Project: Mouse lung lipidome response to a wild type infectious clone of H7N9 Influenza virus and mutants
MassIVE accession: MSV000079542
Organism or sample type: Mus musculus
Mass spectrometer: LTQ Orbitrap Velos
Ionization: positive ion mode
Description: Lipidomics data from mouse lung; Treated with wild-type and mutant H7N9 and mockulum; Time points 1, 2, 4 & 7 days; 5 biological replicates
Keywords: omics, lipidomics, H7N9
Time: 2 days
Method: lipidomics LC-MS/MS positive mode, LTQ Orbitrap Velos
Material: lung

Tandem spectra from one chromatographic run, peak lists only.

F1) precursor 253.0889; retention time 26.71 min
119.0595 4
135.0761 5
137.1098 4
141.1709 3
143.0669 3
157.1960 3
165.1740 4
169.0844 8
175.1046 6
177.1986 5
181.1140 4
193.1226 17
195.0074 67
197.0534 8
211.0207 77
211.8792 5
217.2686 16
235.2529 100

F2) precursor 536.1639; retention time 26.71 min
147.0654 5
149.0447 60
167.0552 11
221.0841 13
223.0632 9
225.0424 4
239.0944 6
281.0509 88
299.0616 100
326.9658 7
341.0177 11
344.9762 22
355.0686 3
359.0282 18
415.0363 48
503.1053 2

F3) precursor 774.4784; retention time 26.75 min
184.0528 36
339.2801 15
390.2365 18
437.2915 6
485.4157 7
589.6542 98
633.6167 12
671.3521 7
674.7177 6
676.6796 8
693.4993 7
711.4290 12
714.6003 9
716.3723 29
731.6674 13
742.5123 8
756.6143 100
757.6610 17

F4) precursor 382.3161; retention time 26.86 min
103.0754 100
139.9585 4
141.9376 4
173.1555 4
174.0808 4
183.8047 4
192.7798 4
207.2371 4
316.6633 4
364.2172 4

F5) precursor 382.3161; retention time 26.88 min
103.0682 100
175.0660 50
220.1801 3
294.1778 3
301.3083 2
319.1432 3
322.2836 4
323.1097 4
325.2715 2
337.2010 30
338.2112 2
347.3885 3
364.3347 21
365.3249 9

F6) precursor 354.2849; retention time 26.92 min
103.0315 100
175.0612 74
267.0751 5
309.1772 5
337.2696 37

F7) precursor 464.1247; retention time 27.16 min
97.1234 4
113.0520 4
123.0996 6
153.0260 4
157.0066 5
334.2358 5
367.3126 4
383.2052 4
401.2577 13
404.3141 8
418.3738 7
419.2732 57
422.3753 4
428.7959 7
445.4052 44
446.4767 97
447.1371 100
448.1691 4

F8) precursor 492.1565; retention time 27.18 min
141.0356 4
289.1833 3
429.3105 6
431.2571 2
432.2435 4
434.3706 3
446.4142 4
447.3470 100
448.2332 3
456.3221 2
473.7873 7
474.4474 14
475.3962 5

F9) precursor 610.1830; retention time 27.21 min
149.0449 16
167.0550 4
221.0842 27
225.0426 3
239.0947 12
266.9985 5
281.0510 15
285.0096 30
299.0617 19
344.9762 5
355.0698 100
400.9846 11
415.0369 10
418.9944 7

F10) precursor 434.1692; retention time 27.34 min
237.0942 31
385.1623 100
417.1580 26

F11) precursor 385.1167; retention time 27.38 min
149.0447 14
163.0603 100
167.0551 3
181.0708 25
237.0789 5
281.0509 18
297.0456 4
299.0614 22
324.3259 14
385.1171 3

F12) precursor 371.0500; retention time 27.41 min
116.9680 16
118.9836 2
159.0148 3
192.8972 3
195.0358 100
268.9495 8
310.9966 10
329.0073 10
353.0434 5
371.0545 6

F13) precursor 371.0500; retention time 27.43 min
128.9977 11
146.9633 12
195.0205 22
241.1445 16
259.1046 59
268.1591 3
268.8842 4
294.9250 9
311.0610 14
313.0883 4
325.3368 4
326.2974 4
328.2390 6
328.9789 100
329.7231 6
353.1404 28
354.1863 4
355.0546 30

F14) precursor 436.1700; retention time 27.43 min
98.9842 7
100.1122 17
108.8628 2
154.0085 2
163.0603 19
164.0600 4
165.0566 7
181.0721 4
237.0791 82
238.0795 30
239.0757 100

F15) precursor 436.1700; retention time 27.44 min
237.0623 11
238.0423 6
239.0362 15
386.2090 4
387.1209 100
387.9280 2
391.2642 38
417.4876 3
418.9528 39

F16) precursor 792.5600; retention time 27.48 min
605.5930 16
606.6576 14
607.5927 100
608.5441 2
651.6154 16
749.5023 2
774.5470 9

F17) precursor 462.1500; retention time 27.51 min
123.0685 2
381.3609 2
385.0857 3
399.2959 16
402.3184 2
417.1972 12
443.4066 4
445.0205 100

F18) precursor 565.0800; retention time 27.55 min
309.2252 6
351.3273 5
363.3256 4
371.0182 100
393.4341 4
419.1150 5
488.9282 5
491.3767 7
502.3299 7
505.4630 7
506.6110 5
507.5793 4
519.3414 8
528.7599 4
529.4615 4
546.5223 30
547.5060 44
556.6519 5

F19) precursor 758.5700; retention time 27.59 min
184.0184 100
280.9928 57
281.9695 9
341.0536 8
355.1102 9
356.2057 3
415.1001 6
429.0985 33
430.1281 5
503.1261 54
504.0915 12
573.5454 4
617.6736 4
699.5894 9
700.5134 5
714.6008 2
740.3811 8
741.4247 4

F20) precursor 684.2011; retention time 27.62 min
149.0448 49
167.0545 8
221.0843 39
223.0626 5
225.0426 40
239.0946 17
266.9976 8
281.0512 14
285.0090 35
299.0618 21
312.2946 4
324.9873 8
341.0178 69
342.9983 4
355.0700 27
359.0282 100
400.9837 16
418.9942 7

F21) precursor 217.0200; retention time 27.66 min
114.1180 8
115.1232 6
123.1509 3
130.0028 5
140.9185 6
144.0778 6
155.0656 56
157.0771 77
158.1120 7
159.0522 4
161.0870 9
171.1778 10
173.0485 68
174.0948 7
175.9336 86
185.1098 5
199.0841 100
199.9923 3

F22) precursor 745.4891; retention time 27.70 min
184.0713 5
191.0100 51
269.1422 3
325.2468 6
410.1837 27
452.4958 3
508.3302 9
532.2151 30
588.3085 32
604.6946 11
642.7031 3
643.7635 8
644.4087 78
647.6519 6
684.6165 2
700.3771 100
727.5035 12
728.6749 5

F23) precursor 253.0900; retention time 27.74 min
123.1316 4
125.0936 6
151.1218 4
168.9775 9
175.1449 4
177.0960 5
179.0739 8
193.0702 20
195.0581 55
197.1561 11
207.2015 13
208.1617 5
211.0276 99
211.8718 6
217.1813 27
225.2407 7
235.1527 100
235.9839 4

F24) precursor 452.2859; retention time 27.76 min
123.1466 4
183.1137 3
191.2418 4
258.2700 4
281.2166 3
331.2265 2
334.4021 3
367.2009 2
389.2700 13
390.2626 2
392.2881 5
394.3250 4
407.3387 100
408.2743 3
416.2798 6
417.3974 6
434.2199 49
435.3337 20

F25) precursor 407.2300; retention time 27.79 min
106.9615 6
107.0522 2
108.9778 7
111.1169 78
123.1166 4
136.9725 100
162.8589 2
164.9669 14
182.9777 22
264.0121 2
295.1016 4
378.7474 3
389.3128 2
392.3945 2
407.2298 5

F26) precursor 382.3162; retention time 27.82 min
90.9307 3
103.0755 100
104.0394 3
207.1370 4
211.1060 3
211.1169 3
229.0193 4
269.9915 3
361.8560 4

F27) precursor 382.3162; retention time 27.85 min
103.0468 100
123.0278 3
174.9998 49
319.2404 2
322.3592 5
324.2479 3
337.1806 32
346.0566 3
346.9119 3
364.2796 21
365.2699 8

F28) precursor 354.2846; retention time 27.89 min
103.0592 100
175.0996 67
267.0012 11
309.3175 6
336.1974 12
337.2499 35

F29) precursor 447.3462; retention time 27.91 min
123.1261 3
141.0762 71
149.0083 7
289.0651 100
307.2357 33
342.7670 4
384.2686 5
387.2625 9
402.3210 2
403.2570 4
405.1636 3
429.3607 26
430.3921 5
431.0756 63
432.3378 2
439.1339 3

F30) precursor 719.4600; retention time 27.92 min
102.1016 4
178.0118 4
184.0732 100
185.0773 8
191.1427 5
192.1499 5
281.1422 4
339.0796 4
437.1979 5
582.3654 4
599.7794 5
719.4604 20

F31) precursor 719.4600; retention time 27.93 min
184.0672 11
191.1224 9
192.1911 3
193.1521 3
351.1574 2
411.4609 3
533.2991 9
534.3983 9
576.6616 6
578.5703 6
589.4753 2
621.6788 12
632.0048 3
645.2944 3
646.4750 18
675.4253 2
701.5627 33
702.4683 100

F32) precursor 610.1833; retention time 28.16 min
149.0448 16
167.0553 3
221.0839 25
239.0944 11
266.9984 6
281.0510 13
285.0095 28
299.0615 17
311.2941 17
344.9754 5
355.0695 100
400.9844 12
415.0364 9
418.9950 6

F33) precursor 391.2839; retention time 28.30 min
113.0723 34
148.9545 92
166.9997 21
260.9700 24
279.0908 100
331.2593 2
373.3063 10
374.2135 2

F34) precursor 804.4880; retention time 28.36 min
95.0846 4
109.1008 4
149.0151 3
155.8031 3
169.8994 3
184.0730 100
191.0338 3
338.4156 3
356.7787 3
391.4372 3
401.8565 3
486.6526 3
605.5308 4
619.5247 16
621.4835 11
681.4509 3
717.4571 5

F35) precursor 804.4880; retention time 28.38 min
184.0128 4
605.6343 30
619.5464 100
621.5187 6
629.6204 2
654.4884 3
663.4989 2
686.2572 2
716.8491 3
717.4926 5
745.5078 12
757.5239 12
758.8716 3
760.5652 3
768.4126 7
773.3988 60
786.4883 22
787.4694 4

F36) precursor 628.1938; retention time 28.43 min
203.1182 3
223.1014 19
241.1177 3
269.1816 8
341.2762 100
342.2543 25
355.1439 6
371.0735 36
439.4245 3
445.2043 18
529.3898 4
565.6508 3
567.6788 3
582.7302 3
593.0449 17
609.7028 3
610.4300 10
611.3635 10

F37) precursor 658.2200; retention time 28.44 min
206.9601 8
208.0213 3
209.0215 5
223.0143 25
224.0378 10
225.0277 13
297.0476 3
355.0504 19
356.0457 15
357.0384 33
371.0851 60
372.0488 44
373.0644 100
431.1619 4
445.1159 14
446.1368 12
447.1029 45
595.0664 37

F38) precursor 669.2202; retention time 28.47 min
291.1677 13
309.3310 10
397.1679 10
450.5356 10
484.4787 50
487.6857 10
525.3694 12
545.6508 12
559.4379 18
571.5593 50
598.1103 13
605.6840 20
606.5375 14
609.3761 31
611.3658 15
613.2583 100
650.8064 41
651.4883 51

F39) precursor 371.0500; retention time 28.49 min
128.9649 6
146.9950 5
194.9749 15
241.1187 7
259.1195 19
268.9134 3
294.9518 8
311.0093 8
325.2363 3
328.9545 57
353.0846 15
355.0004 100

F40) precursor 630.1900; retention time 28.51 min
223.0242 52
225.0073 28
342.3025 36
343.3252 27
345.3006 37
371.1005 65
372.1158 29
373.0834 95
377.3332 22
447.2435 43
567.3741 22
570.4995 20
585.3306 21
594.2970 25
595.1749 89
611.5065 36
612.4850 100
613.3082 44

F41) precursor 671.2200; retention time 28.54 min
293.1515 14
325.2631 15
486.3484 17
551.4987 20
553.7490 15
572.5967 16
573.5903 67
583.4794 28
590.5132 18
607.3002 14
611.2505 41
612.2667 17
613.3094 16
614.8135 20
625.6620 17
626.6661 14
652.5799 48
653.6671 100

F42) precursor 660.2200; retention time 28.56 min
208.9691 14
223.0354 14
224.0105 16
225.0845 29
357.0905 36
358.1414 14
359.1122 22
371.1377 16
372.2287 27
373.1515 100
374.1127 57
375.1640 61
447.1656 27
448.1411 17
449.1965 38
596.3645 8
597.1705 47
642.5660 14

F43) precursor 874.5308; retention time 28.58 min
184.1160 3
568.3611 3
590.2479 6
592.3564 5
601.5455 3
649.5982 3
671.7286 3
689.6619 100
756.6937 3
773.4587 6
787.5022 25
800.4000 4
815.8982 3
820.6488 9
838.5938 18
839.3522 4
856.6108 30
857.7472 5

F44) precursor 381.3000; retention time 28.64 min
123.1004 7
137.0770 3
153.0119 3
209.1699 3
281.2025 6
293.3207 4
317.2421 5
319.1693 3
321.0999 7
322.0399 5
323.1732 4
335.3890 6
336.3130 13
345.3880 13
351.3059 3
353.3953 3
363.2860 100
364.2513 7

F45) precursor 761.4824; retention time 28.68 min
184.0056 60
185.0435 11
203.0753 4
219.1006 100
281.0198 6
281.9732 4
283.0248 5
430.1096 6
504.1071 4
505.1695 9
506.0675 5
576.3291 40
632.3641 7
688.2062 23
698.2450 4
703.1484 5
743.6791 16
744.4147 27

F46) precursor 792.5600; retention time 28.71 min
95.0851 4
109.1016 4
112.8441 3
184.0731 100
185.0762 12
186.0776 6
191.1431 6
255.9454 3
428.3036 4
441.3620 3
465.2314 8
466.2451 4
509.2022 12
524.9041 3
530.3394 3
606.5541 5
607.5575 27
651.5285 9

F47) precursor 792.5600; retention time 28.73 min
605.6211 15
606.6127 20
607.6329 100
608.8887 3
651.6486 17
652.6194 3
692.5646 3
761.4611 5
774.6610 8

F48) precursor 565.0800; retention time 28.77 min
341.3719 6
361.3838 3
371.0301 100
371.8210 3
377.3728 3
467.2848 4
477.1942 6
501.4591 5
502.4962 3
505.4824 6
507.2799 9
519.4162 10
520.4647 9
529.4751 3
546.5797 10
547.3312 37
548.3273 7
549.1650 8

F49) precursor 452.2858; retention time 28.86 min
97.1027 2
151.0574 9
156.9942 4
239.1163 3
258.3145 3
295.6870 2
362.3289 2
367.3536 3
373.2752 3
389.2919 13
392.2310 5
394.4127 3
407.2361 100
422.0904 2
429.9547 2
434.2285 47
435.3460 9
444.2942 5

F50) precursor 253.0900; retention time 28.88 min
137.1093 8
141.1740 3
155.1631 3
164.0910 3
165.0497 6
169.0476 8
175.0222 4
191.2059 4
193.0148 9
194.9646 65
197.0946 3
207.2065 19
209.0526 4
211.0384 64
217.1643 27
225.1209 6
235.1203 100
235.9205 3

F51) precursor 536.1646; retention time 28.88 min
147.0656 5
149.0448 60
167.0552 11
221.0839 13
223.0630 10
225.0428 4
239.0948 6
281.0510 79
299.0616 100
326.9652 6
341.0175 11
344.9760 23
355.0697 3
359.0282 15
415.0364 45

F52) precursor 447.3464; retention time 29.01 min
85.0887 18
99.1377 14
141.0381 65
149.0217 9
166.9444 6
279.1825 7
289.0772 100
307.1181 36
335.1756 27
343.0167 3
384.2563 8
387.2234 4
389.3994 2
403.2584 2
412.2858 2
429.2590 25
430.4737 11
431.1058 75

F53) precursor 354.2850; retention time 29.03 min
103.0411 100
174.9803 71
267.0173 11
297.1019 3
309.2160 6
336.3418 9
337.1810 33

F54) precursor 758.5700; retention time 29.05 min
183.9747 100
280.9884 39
282.0016 7
341.0689 5
355.0920 7
415.0018 4
429.0931 29
430.0998 4
503.0818 50
504.0432 13
573.4692 7
660.4861 3
695.3766 3
698.5771 4
699.5603 9
722.3549 2
740.5297 15
741.4489 4

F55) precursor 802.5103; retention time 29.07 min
183.9399 12
439.1609 7
603.6464 14
616.6140 7
617.6121 100
618.5878 4
657.5848 4
661.5531 14
686.3719 7
704.5183 5
716.9623 6
740.1982 5
742.3950 9
744.3743 6
758.8407 8
770.6871 7
784.6063 40
785.4380 5

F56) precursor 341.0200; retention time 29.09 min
95.1198 25
97.1025 18
109.1377 25
111.0726 25
123.0581 25
253.1961 20
267.2535 29
281.2424 76
285.3017 75
295.3056 29
296.3114 18
299.2246 44
305.2349 29
322.3625 47
323.2116 100
324.1839 16
325.0365 24
326.0363 22

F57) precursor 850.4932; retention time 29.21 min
566.3541 17
608.3704 13
609.2909 23
620.5062 10
651.6771 18
665.6633 93
678.5447 19
709.8326 12
732.6754 16
763.6188 71
791.5754 10
792.7039 9
796.6471 28
803.6224 50
814.6754 49
819.4597 100
832.6707 34
833.6520 16

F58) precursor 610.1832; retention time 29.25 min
149.0448 16
221.0842 29
225.0429 3
239.0946 13
266.9985 5
281.0512 16
285.0097 30
299.0619 18
326.9629 2
344.9768 5
355.0697 100
400.9845 11
415.0368 10
418.9947 6
489.0529 2

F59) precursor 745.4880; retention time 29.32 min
184.0730 100
185.0763 15
215.2501 7
219.1739 15
241.1732 6
265.2508 6
296.2267 7
325.0559 6
459.6989 8
461.2054 8
465.2380 8
484.3888 7
585.4763 5

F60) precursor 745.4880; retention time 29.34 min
184.0802 5
203.0873 7
219.1306 100
219.7789 6
504.2828 2
551.4766 2
604.6599 13
621.6396 3
647.6732 5
669.2499 2
671.6381 5
672.5189 10
686.4583 2
687.6753 5
700.1205 2
726.2107 4
727.5710 20
728.4757 48

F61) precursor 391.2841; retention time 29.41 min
85.0925 12
113.0548 45
127.0754 2
141.1597 14
148.9717 100
166.9762 15
233.0318 28
247.1493 3
251.1846 4
261.0318 43
279.0814 99
289.0823 14
307.0843 3
373.4290 8

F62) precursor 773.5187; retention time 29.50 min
157.1834 4
184.0729 100
185.0770 11
211.0948 5
219.1738 37
225.1887 4
324.9533 5
381.3409 5
699.7363 4
709.4756 5

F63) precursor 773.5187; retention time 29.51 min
184.0383 19
219.1444 48
221.0116 6
353.4275 8
443.3529 7
588.6395 8
631.5043 8
632.7834 22
633.5430 7
675.7213 26
710.6984 8
713.5295 17
714.5847 31
728.3865 8
730.6940 10
737.5571 11
755.5038 100
756.5919 9

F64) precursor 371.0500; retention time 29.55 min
116.9680 15
118.9836 2
159.0148 3
192.8972 3
195.0358 100
268.9496 9
310.9968 10
329.0073 11
353.0436 4
371.0544 6

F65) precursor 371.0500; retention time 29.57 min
111.0681 2
128.9966 12
146.9710 12
194.9477 21
241.1429 14
259.1319 41
268.9886 3
286.9260 3
295.0394 10
311.0083 17
313.0089 4
325.1927 5
328.9691 100
329.8795 2
353.1017 26
354.2302 3
355.0593 28

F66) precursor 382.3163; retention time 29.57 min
103.0755 100
113.0704 3
118.8982 4
156.9000 3
212.9527 3
298.3455 3
316.7736 3
323.2267 4
360.2254 3

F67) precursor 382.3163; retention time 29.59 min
103.0415 100
119.0827 3
175.0151 63
203.1835 2
222.1571 2
279.1981 3
284.2042 2
319.2774 3
322.2241 4
323.3472 8
337.2158 34
341.2534 4
346.2061 2
347.2807 4
364.2046 23
365.1958 11

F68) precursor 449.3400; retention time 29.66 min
141.1664 9
289.2777 9
290.2589 10
335.2576 8
351.3025 8
375.3090 10
386.3606 10
389.1805 27
390.2520 11
391.3430 16
393.1812 13
403.2552 11
404.2704 32
405.2794 16
413.3605 18
431.3501 100
432.3850 32
433.1602 13

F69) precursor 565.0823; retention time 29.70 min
355.2548 3
371.0401 100
424.9415 3
435.3498 6
477.1290 4
488.0266 3
491.3820 3
504.4767 4
505.3653 16
506.5272 4
507.3575 11
519.5032 6
520.6399 5
529.2704 12
547.1474 45
548.2944 7
549.2615 3
556.7343 3

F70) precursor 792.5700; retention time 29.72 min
95.0861 7
109.1022 4
124.9728 4
184.0729 100
185.0771 7
289.0131 4
465.2350 10
471.4413 4
483.8954 4
493.8016 4
509.2005 14
575.4213 4
605.5697 4
606.5541 7
607.5561 33
651.5290 9
662.8975 3
665.0238 4

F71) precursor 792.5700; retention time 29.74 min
509.3343 2
605.6169 15
606.6252 23
607.5892 100
651.5432 16
774.5865 7

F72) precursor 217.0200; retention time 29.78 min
82.8656 5
115.0258 3
119.1526 3
127.9953 4
129.0770 4
146.9460 7
155.1304 40
157.0824 70
158.0432 10
159.1752 6
169.1669 5
173.1860 57
175.1326 22
176.0006 100
179.2291 10
185.0852 4
199.1132 100
200.1378 30

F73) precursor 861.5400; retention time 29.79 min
120.9659 19
155.0242 6
184.0733 32
185.0772 7
191.1430 31
207.9979 100
233.9615 6
241.0657 6
307.1873 8
316.3034 7
448.0403 7
512.8757 7
593.2594 6
654.5499 8
676.5317 30
684.1580 6
774.5104 13
842.5153 6

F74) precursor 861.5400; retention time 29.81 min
601.6309 10
602.3491 37
654.6266 14
658.3361 26
676.5018 97
677.4844 7
686.5306 30
698.5519 13
704.3749 10
714.4689 18
760.5017 100
774.6332 56
801.5054 9
816.6737 16
817.5885 10
825.8047 8
843.6577 36
844.7288 10
